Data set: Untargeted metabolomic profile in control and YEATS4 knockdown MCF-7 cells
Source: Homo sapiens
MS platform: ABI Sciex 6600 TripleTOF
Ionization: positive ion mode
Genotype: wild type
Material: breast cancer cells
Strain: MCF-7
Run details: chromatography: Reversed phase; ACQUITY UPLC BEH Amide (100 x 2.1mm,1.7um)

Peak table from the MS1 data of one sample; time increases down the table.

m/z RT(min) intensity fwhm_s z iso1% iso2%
133.065 5.89 6.0e3 5 1 10 -
513.147 5.89 5.4e3 5 1 20 -
262.139 5.89 4.5e3 4 - - -
88.042 5.89 4.0e3 5 - - -
563.269 5.89 3.7e3 3 2 55 -
332.108 5.89 3.6e3 14 - - -
849.265 5.89 3.6e3 5 1 32 -
345.088 5.89 3.2e3 4 - - -
574.263 5.89 2.6e3 3 2 40 -
783.409 5.89 2.5e3 4 1 37 -
177.029 5.89 2.3e3 5 - - -
155.048 5.89 2.1e3 5 - - -
60.045 5.89 2.0e3 3 - - -
1017.322 5.89 2.0e3 4 1 39 -
571.254 5.89 2.0e3 4 1 28 -
697.181 5.89 1.7e3 4 - - -
395.212 5.89 1.7e3 3 - - -
865.241 5.89 1.6e3 4 1 32 -
150.018 5.89 1.5e3 5 - - -
354.092 5.89 1.5e3 10 - - -
312.059 5.89 1.4e3 8 - - -
373.229 5.90 7.4e3 3 - - -
679.381 5.90 2.1e3 3 2 99 -
690.378 5.90 1.7e3 3 2 77 -
290.079 5.90 1.7e3 6 - - -
392.201 5.90 1.4e3 3 - - -
310.125 5.91 3.6e3 8 - - -
274.102 5.91 3.2e3 4 - - -
357.189 5.91 2.7e3 4 - - -
906.516 5.91 2.6e3 4 1 43 18
504.248 5.91 2.5e3 3 - - -
341.195 5.91 2.4e3 6 - - -
213.106 5.91 1.9e3 3 - - -
247.138 5.92 3.4e3 4 - - -
350.115 5.92 2.8e3 5 - - -
288.239 5.92 2.7e3 8 - - -
410.182 5.92 1.7e3 5 - - -
227.108 5.93 3.0e3 3 - - -
145.680 5.93 2.9e3 4 - - -
292.113 5.93 2.6e3 10 - - -
